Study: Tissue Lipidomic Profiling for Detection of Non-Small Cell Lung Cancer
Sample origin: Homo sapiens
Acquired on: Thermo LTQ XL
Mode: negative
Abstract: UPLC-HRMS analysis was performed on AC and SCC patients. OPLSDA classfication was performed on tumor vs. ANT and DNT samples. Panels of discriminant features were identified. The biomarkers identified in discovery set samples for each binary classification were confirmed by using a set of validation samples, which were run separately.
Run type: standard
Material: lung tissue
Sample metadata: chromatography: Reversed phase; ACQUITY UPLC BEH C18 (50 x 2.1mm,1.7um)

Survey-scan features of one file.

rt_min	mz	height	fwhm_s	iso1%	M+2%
15.91	436.0481	3.9e4	13	-	-
15.91	139.0138	3.7e4	28	-	-
15.91	116.0341	3.6e4	15	-	-
15.91	184.0787	3.4e4	12	-	-
15.93	193.0347	5.9e4	8	-	-
15.93	121.9428	4.4e4	8	-	-
15.93	140.0342	3.2e4	15	-	-
15.95	479.0607	5.6e4	7	-	-
15.95	493.0587	4.5e4	26	-	-
15.95	304.9685	3.5e4	9	-	-
15.97	423.0338	4.7e4	28	-	-
15.97	459.1362	4.6e4	15	-	-
15.97	230.8999	4.2e4	9	-	-
15.97	423.3275	4.2e4	9	-	-
15.97	176.8869	3.9e4	10	-	-
15.97	143.8978	3.7e4	6	-	-
15.97	235.9311	3.3e4	8	-	-
15.99	539.1176	5.8e4	12	-	-
15.99	333.9386	4.9e4	15	-	-
15.99	451.0191	4.8e4	16	-	-
15.99	305.9522	4.7e4	24	-	-
15.99	167.0354	4.6e4	12	-	-
15.99	469.0508	4.3e4	28	-	-
15.99	306.9508	4.0e4	20	-	-
15.99	397.0571	3.7e4	19	-	-
15.99	232.9145	3.4e4	16	-	-
15.99	183.0664	3.1e4	9	-	-
16.01	775.1713	4.6e4	9	-	-
16.01	302.9528	4.3e4	13	-	-
16.01	558.9250	3.3e4	8	-	-
16.03	219.0525	5.5e4	23	-	-
16.03	112.0028	4.7e4	96	-	-
16.03	472.0935	4.4e4	12	-	-
16.03	216.9969	4.3e4	16	-	-
16.03	160.9145	4.0e4	12	-	-
16.03	376.9529	3.5e4	10	-	-
16.03	433.1456	3.3e4	12	-	-
16.05	148.0605	3.7e4	12	-	-
16.05	149.0346	3.1e4	5	-	-
16.07	530.1780	5.5e4	36	-	-
16.07	550.0246	5.3e4	31	-	-
16.07	132.0192	4.4e4	30	-	-
16.09	345.0618	4.9e4	15	-	-
16.09	331.9727	4.6e4	26	-	-
16.11	235.0627	5.8e4	51	-	-
16.11	157.8844	4.3e4	12	-	-
16.11	362.9407	4.2e4	8	-	-
16.11	178.9930	4.2e4	22	-	-
16.11	472.1317	4.1e4	8	-	-
16.11	153.0296	3.8e4	12	-	-
16.11	156.9801	3.7e4	9	-	-
16.13	453.0873	5.7e4	12	-	-
16.13	163.0253	5.5e4	62	-	-
16.13	196.0439	4.4e4	62	-	-
16.13	184.0786	4.0e4	6	-	-
16.15	123.9009	4.8e4	26	-	-
16.15	172.0509	4.6e4	39	-	-
16.15	281.9912	4.3e4	33	-	-
16.15	308.9167	3.5e4	7	-	-
16.17	417.1260	5.7e4	33	-	-
16.17	248.8496	5.5e4	15	-	-
16.17	482.0373	4.2e4	12	-	-
16.19	508.0139	5.0e4	22	-	-
16.19	436.0481	4.8e4	36	-	-
16.19	304.9685	3.7e4	17	-	-
16.20	178.0138	5.3e4	80	-	-
16.20	462.0642	4.5e4	30	-	-
16.20	340.9381	4.1e4	28	-	-
16.20	439.0388	4.0e4	12	-	-
16.20	130.9914	3.4e4	14	-	-
16.22	520.9913	5.7e4	28	-	-
16.22	143.8979	4.6e4	16	-	-
16.22	504.0193	3.4e4	13	-	-
16.24	144.8967	5.3e4	48	-	-
16.24	448.0741	5.0e4	47	-	-
16.24	472.0793	5.0e4	8	-	-
16.24	235.9311	4.7e4	14	-	-
16.24	216.0072	4.2e4	13	-	-
16.24	161.0348	4.0e4	12	-	-
16.24	265.9510	4.0e4	13	-	-
16.24	252.0388	3.8e4	22	-	-
16.24	152.0636	3.7e4	9	-	-
16.24	125.0232	3.2e4	16	-	-
16.26	343.9257	5.8e4	19	-	-
16.26	407.1138	4.4e4	6	-	-
16.26	189.0299	4.1e4	10	-	-
16.26	322.8935	4.0e4	14	-	-
16.28	163.0141	5.9e4	43	-	-
16.28	118.0398	5.6e4	23	-	-
16.28	191.9457	5.0e4	13	-	-
16.28	299.0022	4.2e4	21	-	-
16.30	255.9293	4.4e4	9	-	-
16.30	186.1129	4.3e4	13	-	-
16.30	134.8936	3.2e4	13	-	-
16.30	201.0769	3.0e4	10	-	-
16.30	117.0545	2.8e4	10	-	-
16.32	116.9196	4.9e4	21	-	-
16.32	265.0875	4.6e4	12	-	-
16.32	166.0137	4.5e4	10	-	-
16.34	120.0554	3.4e4	6	-	-
16.34	135.0188	3.2e4	14	-	-
16.36	221.1544	4.4e4	22	-	-
16.36	215.0324	4.4e4	24	-	-
16.36	341.2813	4.1e4	24	-	-
16.36	163.0391	4.0e4	24	-	-
16.36	110.0235	2.6e4	16	-	-
16.38	708.1881	5.5e4	14	-	-
16.38	229.0813	4.6e4	38	-	-
16.38	248.9541	4.5e4	17	-	-
16.38	539.1386	3.7e4	16	-	-
16.38	140.8988	3.7e4	13	-	-
16.38	182.0459	3.3e4	10	-	-
16.40	809.1723	4.9e4	7	-	-
16.40	471.0266	4.8e4	20	-	-
16.40	659.0646	4.7e4	9	-	-
16.40	421.0358	3.5e4	14	-	-
16.42	163.0506	4.9e4	17	-	-
16.42	423.0338	4.7e4	13	-	-
16.42	230.8997	4.5e4	29	-	-
16.42	193.0865	4.4e4	19	-	-
16.42	429.9975	4.1e4	14	-	-
16.44	323.0600	5.8e4	16	-	-
16.44	277.0697	5.1e4	28	-	-
16.44	465.9744	4.9e4	9	-	-
16.44	149.0233	4.4e4	7	-	-
16.44	184.0785	4.2e4	13	-	-
16.44	216.0066	3.4e4	8	-	-
16.46	232.9881	5.8e4	14	-	-
16.46	171.0661	3.7e4	24	-	-
16.48	183.0667	4.3e4	13	-	-
16.48	294.9518	4.1e4	15	-	-
16.48	175.8881	4.0e4	10	-	-
16.48	113.0179	4.0e4	12	-	-
16.48	111.0075	3.8e4	17	-	-
16.50	132.0191	5.5e4	17	-	-
16.50	573.0163	4.7e4	14	-	-
16.50	493.0582	4.5e4	6	-	-
16.50	649.0364	4.1e4	6	-	-
16.50	143.0703	3.5e4	5	-	-
16.50	400.0926	3.4e4	9	-	-
16.50	161.0348	3.2e4	7	-	-
16.51	219.0526	5.0e4	13	-	-
16.51	136.0505	4.2e4	31	-	-
16.53	249.0469	5.4e4	14	-	-
16.53	159.9781	4.4e4	101	-	-
16.53	116.0341	4.0e4	10	-	-
16.53	229.0817	3.6e4	7	-	-
16.53	132.9223	3.6e4	10	-	-
16.55	143.8979	5.4e4	13	-	-
16.55	279.0098	5.1e4	10	-	-
16.55	306.9510	4.5e4	13	-	-
16.55	168.0294	3.7e4	9	-	-
16.55	129.0124	3.4e4	19	-	-
16.57	310.0895	5.8e4	8	-	-
16.57	275.9383	5.1e4	37	-	-
16.57	405.0811	4.4e4	14	-	-
16.57	221.1544	3.9e4	9	-	-
16.57	333.9387	3.7e4	24	-	-
16.57	381.0989	3.4e4	6	-	-
16.57	156.0558	3.2e4	12	-	-
16.59	459.1364	4.9e4	9	-	-
16.59	121.9428	4.7e4	35	-	-
16.59	170.0352	4.1e4	15	-	-
16.59	112.9521	4.1e4	29	-	-
16.61	514.9890	5.5e4	10	-	-
16.61	149.0346	4.6e4	27	-	-
16.61	271.9574	4.6e4	40	-	-
16.61	375.0706	4.1e4	14	-	-
16.61	153.0184	3.7e4	28	-	-
16.63	255.9222	4.6e4	13	-	-
16.63	265.0875	4.2e4	12	-	-
16.63	176.8869	4.1e4	20	-	-
16.63	144.8967	3.7e4	16	-	-
16.67	364.8782	5.6e4	19	-	-
16.67	530.1779	5.2e4	35	-	-
16.67	152.0635	4.8e4	10	-	-
16.67	411.1263	4.7e4	56	-	-
16.67	197.0460	3.7e4	10	-	-
16.69	775.1717	5.4e4	22	-	-
16.69	331.9729	5.3e4	28	-	-
16.69	235.0628	4.8e4	27	-	-
16.69	442.8942	4.4e4	16	-	-
16.69	613.0588	4.4e4	19	-	-
16.69	554.0879	3.7e4	5	-	-
16.71	160.0508	5.9e4	14	-	-
16.71	196.9465	4.7e4	23	-	-
16.71	539.1386	4.5e4	20	-	-
16.71	357.0603	4.4e4	20	-	-
16.71	262.9785	3.7e4	22	-	-
16.71	166.0137	3.3e4	12	-	-
16.73	416.0628	5.5e4	13	-	-
16.73	139.0138	4.3e4	12	-	-
16.73	389.1315	4.1e4	15	-	-
16.73	221.0499	4.0e4	12	-	-
16.73	169.0513	4.0e4	11	-	-
16.75	219.0518	5.9e4	28	-	-
16.75	390.8706	4.9e4	19	-	-
16.75	229.0814	4.9e4	24	-	-
16.75	118.0398	4.7e4	20	-	-
16.75	173.0461	3.7e4	6	-	-
